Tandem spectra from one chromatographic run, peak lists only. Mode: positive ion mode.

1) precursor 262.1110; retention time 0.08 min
m/z (Th): 239.0951, 91.0580, 73.0475, 221.0850
rel. int.: 999, 553, 436, 92

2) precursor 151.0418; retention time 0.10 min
m/z (Th): 151.0413, 95.0856, 100.9357, 81.0704, 93.0546, 109.0649, 109.1014, 75.0266, 69.0456, 123.0803
rel. int.: 999, 608, 477, 469, 371, 325, 303, 296, 276, 265

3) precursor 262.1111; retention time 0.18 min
m/z (Th): 239.0951, 91.0580, 73.0474, 221.0844, 224.2652
rel. int.: 999, 511, 504, 124, 58

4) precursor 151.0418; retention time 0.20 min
m/z (Th): 151.0417, 95.0859, 100.9359, 81.0703, 109.1016, 105.0701, 73.0474, 67.0549, 95.0339, 109.0649
rel. int.: 999, 724, 696, 394, 320, 282, 270, 247, 239, 235

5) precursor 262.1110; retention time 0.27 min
m/z (Th): 239.0950, 91.0580, 73.0475, 221.0838, 89.9237
rel. int.: 999, 576, 483, 109, 45

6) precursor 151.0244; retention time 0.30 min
m/z (Th): 151.0240, 117.9664, 128.0193, 95.0858, 100.0246, 105.0703, 123.0804, 109.0651, 81.9454, 123.0449
rel. int.: 999, 619, 489, 468, 365, 338, 295, 263, 255, 235

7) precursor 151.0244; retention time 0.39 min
m/z (Th): 128.0197, 100.0247, 95.0859, 123.0807, 151.0249, 81.0707, 109.0654, 67.0550, 109.1018, 105.0702
rel. int.: 999, 823, 711, 627, 588, 564, 453, 445, 444, 438

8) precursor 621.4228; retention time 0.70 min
m/z (Th): 74.0971, 183.1624, 185.1598, 219.2192, 147.1860
rel. int.: 999, 557, 110, 76, 74

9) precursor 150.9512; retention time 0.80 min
m/z (Th): 91.0579, 73.0475, 61.0114, 120.9409, 150.9512, 138.9512, 72.9377, 135.9276, 90.9483, 117.9174
rel. int.: 999, 661, 647, 199, 195, 166, 160, 110, 69, 67

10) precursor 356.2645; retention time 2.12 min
m/z (Th): 74.0970, 303.3386, 57.0708, 303.3019, 89.0606, 160.1735, 110.0810
rel. int.: 999, 118, 109, 79, 62, 52, 51

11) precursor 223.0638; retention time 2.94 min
m/z (Th): 178.0862, 223.0639, 106.0658, 172.1721, 207.0327, 186.8484, 185.8357
rel. int.: 999, 474, 403, 177, 175, 165, 163

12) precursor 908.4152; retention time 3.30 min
m/z (Th): 318.1312, 274.1413, 208.0583, 336.1406, 359.1567
rel. int.: 999, 131, 107, 59, 46

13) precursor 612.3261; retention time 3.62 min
m/z (Th): 74.0971, 216.8463, 303.3371, 89.0597, 177.8351, 267.1495, 189.2215, 136.9422, 329.0367
rel. int.: 999, 409, 103, 80, 62, 62, 60, 57, 56

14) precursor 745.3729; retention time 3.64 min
m/z (Th): 355.2016, 144.0809, 212.1283
rel. int.: 999, 293, 159

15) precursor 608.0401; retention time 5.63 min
m/z (Th): 354.9897, 326.9946, 311.0005, 330.9901, 312.9798, 220.8600, 298.9999, 74.0971, 358.9834, 260.9834
rel. int.: 999, 949, 908, 730, 425, 110, 91, 79, 79, 70

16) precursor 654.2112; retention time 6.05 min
m/z (Th): 329.0106, 301.0163, 426.0620, 248.0947, 302.0234, 70.0658, 181.1330, 398.0691, 291.1711, 209.1284
rel. int.: 999, 625, 430, 373, 251, 107, 97, 87, 80, 73

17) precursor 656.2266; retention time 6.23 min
m/z (Th): 303.0313, 385.0373, 348.0525, 291.1707, 207.0679, 357.0423, 348.1809, 301.0162, 305.0106, 428.0808
rel. int.: 999, 457, 298, 273, 221, 199, 195, 189, 150, 124

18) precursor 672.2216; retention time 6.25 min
m/z (Th): 303.0320, 305.0109, 347.0190, 364.0487, 301.0167, 271.9895, 70.0658, 207.0680, 259.9895, 317.0129
rel. int.: 999, 817, 746, 578, 560, 475, 456, 455, 334, 272

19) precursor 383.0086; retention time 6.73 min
m/z (Th): 359.9928, 355.9614, 341.9825, 313.9861, 360.0424, 383.0078
rel. int.: 999, 360, 283, 136, 69, 56

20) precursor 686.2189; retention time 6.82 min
m/z (Th): 317.0284, 299.0181, 238.1096, 257.9911, 315.0106, 631.8211, 313.7664, 442.0432, 303.3442, 172.9780
rel. int.: 999, 287, 160, 127, 91, 63, 63, 59, 57, 56

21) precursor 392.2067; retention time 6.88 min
m/z (Th): 74.0970, 181.0496, 319.1176, 165.0547, 57.0706, 251.0914, 69.0342
rel. int.: 999, 239, 192, 129, 108, 107, 67

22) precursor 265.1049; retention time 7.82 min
m/z (Th): 265.1046, 218.7642, 133.0788, 55.9912
rel. int.: 999, 246, 57, 53

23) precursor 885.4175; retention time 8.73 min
m/z (Th): 74.0971, 105.0337, 303.3378, 122.0599, 719.1014, 203.9784, 97.9655, 102.9348, 565.5687, 440.9967
rel. int.: 999, 248, 183, 160, 66, 66, 60, 60, 54, 54

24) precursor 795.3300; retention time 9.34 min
m/z (Th): 727.3423, 584.2838, 391.1952, 630.2883, 474.2011, 294.1419, 413.1758, 749.3245, 460.2169, 541.2426
rel. int.: 999, 178, 151, 147, 96, 81, 68, 64, 53, 47

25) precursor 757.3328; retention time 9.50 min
m/z (Th): 757.3326, 421.1864, 646.2662, 219.7874, 315.0693, 314.0668, 442.9837, 173.9761, 63.0428
rel. int.: 999, 102, 102, 66, 39, 26, 26, 24, 21

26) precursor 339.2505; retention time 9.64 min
m/z (Th): 339.2502, 324.0526, 220.0178, 219.9937, 321.1836, 310.2198, 51.0453, 226.1415, 109.1001, 139.9373
rel. int.: 999, 193, 120, 114, 108, 59, 59, 56, 54, 52

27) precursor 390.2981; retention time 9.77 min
m/z (Th): 390.2993, 74.0971, 219.3331, 72.2150, 170.7287, 109.3827, 111.9611, 75.1317
rel. int.: 999, 204, 115, 37, 36, 35, 34, 30

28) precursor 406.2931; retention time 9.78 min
m/z (Th): 406.2929, 74.0968, 217.9490, 303.3372, 347.2538, 90.9397
rel. int.: 999, 110, 68, 66, 66, 57

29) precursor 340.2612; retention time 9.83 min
m/z (Th): 74.0971, 98.9846, 57.0707
rel. int.: 999, 468, 115

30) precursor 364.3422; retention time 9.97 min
m/z (Th): 74.0971, 303.3297, 57.0705, 331.9789, 113.9766
rel. int.: 999, 187, 116, 61, 60

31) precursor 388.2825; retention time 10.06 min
m/z (Th): 388.2831, 184.8889, 74.0970, 89.0601, 74.0626, 86.0535, 198.9104
rel. int.: 999, 157, 110, 73, 43, 38, 38

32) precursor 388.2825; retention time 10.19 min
m/z (Th): 388.2831, 184.8888, 218.0197, 74.0972, 376.3067, 102.0674, 118.9170, 55.9692, 50.9400
rel. int.: 999, 195, 153, 46, 34, 31, 29, 29, 29

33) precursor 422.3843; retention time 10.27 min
m/z (Th): 74.0971, 217.5562, 57.0707, 386.2672, 72.8370, 114.5719, 87.3485, 50.5824, 53.5848
rel. int.: 999, 272, 122, 80, 65, 54, 48, 47, 46

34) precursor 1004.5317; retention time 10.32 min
m/z (Th): 936.5444, 397.2349, 429.2610, 409.2344, 636.3110, 214.0450, 213.0371, 209.0421, 174.0504, 345.2043
rel. int.: 999, 236, 231, 221, 196, 132, 130, 104, 91, 88

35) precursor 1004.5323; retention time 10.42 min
m/z (Th): 936.5444, 397.2349, 636.3099, 429.2618, 409.2342, 214.0445, 213.0378, 174.0503, 209.0427, 427.2440
rel. int.: 999, 377, 315, 314, 282, 240, 204, 201, 152, 127

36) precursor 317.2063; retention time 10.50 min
m/z (Th): 62.9824, 317.2066, 104.9928
rel. int.: 999, 841, 112

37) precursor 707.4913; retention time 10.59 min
m/z (Th): 707.4983, 216.7928, 675.4146, 689.4181, 303.3354, 501.3188, 312.1205, 461.2891, 129.8571
rel. int.: 999, 228, 149, 122, 59, 44, 39, 39, 28

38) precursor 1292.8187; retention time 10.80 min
m/z (Th): 1224.8311, 1134.7246, 1112.7438, 1084.7516, 1206.8281, 1196.8385, 136.0875, 646.4263
rel. int.: 999, 348, 219, 106, 56, 44, 44, 41

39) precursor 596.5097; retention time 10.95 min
m/z (Th): 74.0971, 217.0865, 57.0705, 217.0594
rel. int.: 999, 104, 101, 94

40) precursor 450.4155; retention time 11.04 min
m/z (Th): 74.0970, 217.1303, 57.0707, 303.3244, 391.1671, 404.1214, 427.8764
rel. int.: 999, 294, 114, 86, 45, 43, 42

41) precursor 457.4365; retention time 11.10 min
m/z (Th): 74.0971, 217.8655, 57.0707
rel. int.: 999, 124, 120

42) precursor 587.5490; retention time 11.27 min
m/z (Th): 587.5496, 217.8534, 111.0806, 109.0651, 303.3185, 217.8793, 151.0755, 95.0860, 212.0264, 273.3246
rel. int.: 999, 135, 120, 93, 85, 80, 59, 52, 50, 38

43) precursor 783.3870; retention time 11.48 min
m/z (Th): 715.4003, 737.3817, 513.2795, 535.2589, 495.2674, 217.7932, 697.3853, 299.1591
rel. int.: 999, 702, 269, 220, 201, 120, 104, 79

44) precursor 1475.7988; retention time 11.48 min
m/z (Th): 715.4004, 737.3825, 535.2631, 513.2797, 495.2679, 697.3897, 303.3331
rel. int.: 999, 725, 145, 128, 111, 102, 51

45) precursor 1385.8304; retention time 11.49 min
m/z (Th): 693.4177, 675.4075, 461.2873, 479.2978, 501.3185
rel. int.: 999, 412, 107, 89, 42

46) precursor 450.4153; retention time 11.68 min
m/z (Th): 74.0970, 217.8174, 303.3175, 217.7927, 222.8489
rel. int.: 999, 198, 107, 89, 57

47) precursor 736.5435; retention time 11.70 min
m/z (Th): 74.0971, 57.0706, 495.2677, 439.2026, 383.1406, 551.3283
rel. int.: 999, 145, 105, 80, 58, 43

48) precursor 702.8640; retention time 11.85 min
m/z (Th): 226.9517, 90.9772, 158.9642, 362.9288
rel. int.: 999, 656, 605, 53

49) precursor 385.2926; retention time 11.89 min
m/z (Th): 385.2930, 217.7788, 74.0968, 303.3128, 136.0997, 360.0730, 259.1047, 84.0761, 258.8356
rel. int.: 999, 278, 204, 78, 62, 62, 56, 55, 52

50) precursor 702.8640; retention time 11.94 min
m/z (Th): 226.9516, 90.9771, 158.9642, 362.9256
rel. int.: 999, 713, 616, 61

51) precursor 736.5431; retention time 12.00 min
m/z (Th): 74.0970, 57.0704, 495.2625, 439.2053, 64.9780, 226.9514, 90.9769, 158.9642, 551.3225, 383.1368
rel. int.: 999, 133, 126, 99, 96, 89, 83, 77, 75, 56

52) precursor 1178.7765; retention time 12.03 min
m/z (Th): 226.9516, 158.9642, 362.9260, 430.9141, 90.9773, 498.9011, 294.9387
rel. int.: 999, 314, 298, 271, 214, 82, 67

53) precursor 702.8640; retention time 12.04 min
m/z (Th): 226.9515, 90.9771, 158.9641, 362.9259
rel. int.: 999, 599, 569, 59

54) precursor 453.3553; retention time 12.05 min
m/z (Th): 453.3550, 303.3486, 303.3061, 407.3465
rel. int.: 999, 144, 131, 83

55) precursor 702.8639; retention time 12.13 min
m/z (Th): 226.9516, 90.9772, 158.9642, 362.9268
rel. int.: 999, 734, 632, 51

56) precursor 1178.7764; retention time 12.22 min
m/z (Th): 226.9515, 158.9642, 430.9133, 362.9263, 90.9772, 218.2264, 498.9010, 294.9388
rel. int.: 999, 342, 298, 282, 236, 91, 80, 55

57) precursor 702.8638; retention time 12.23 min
m/z (Th): 226.9515, 90.9771, 158.9642, 362.9258
rel. int.: 999, 675, 566, 50

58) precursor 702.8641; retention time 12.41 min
m/z (Th): 226.9516, 90.9772, 158.9642, 362.9261
rel. int.: 999, 702, 626, 52

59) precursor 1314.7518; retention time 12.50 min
m/z (Th): 226.9516, 430.9135, 158.9642, 362.9258, 90.9771, 498.9023, 566.8906, 634.8746, 294.9380
rel. int.: 999, 355, 277, 267, 171, 121, 80, 43, 41

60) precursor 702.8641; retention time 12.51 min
m/z (Th): 226.9514, 90.9771, 158.9641, 362.9267
rel. int.: 999, 740, 648, 55

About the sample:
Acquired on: Q Exactive HF
Preparation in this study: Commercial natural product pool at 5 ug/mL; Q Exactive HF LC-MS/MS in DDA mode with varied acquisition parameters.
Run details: material: commercial natural products pool; method: DDA, apex trigger on; dose: 5 ug/mL
Title: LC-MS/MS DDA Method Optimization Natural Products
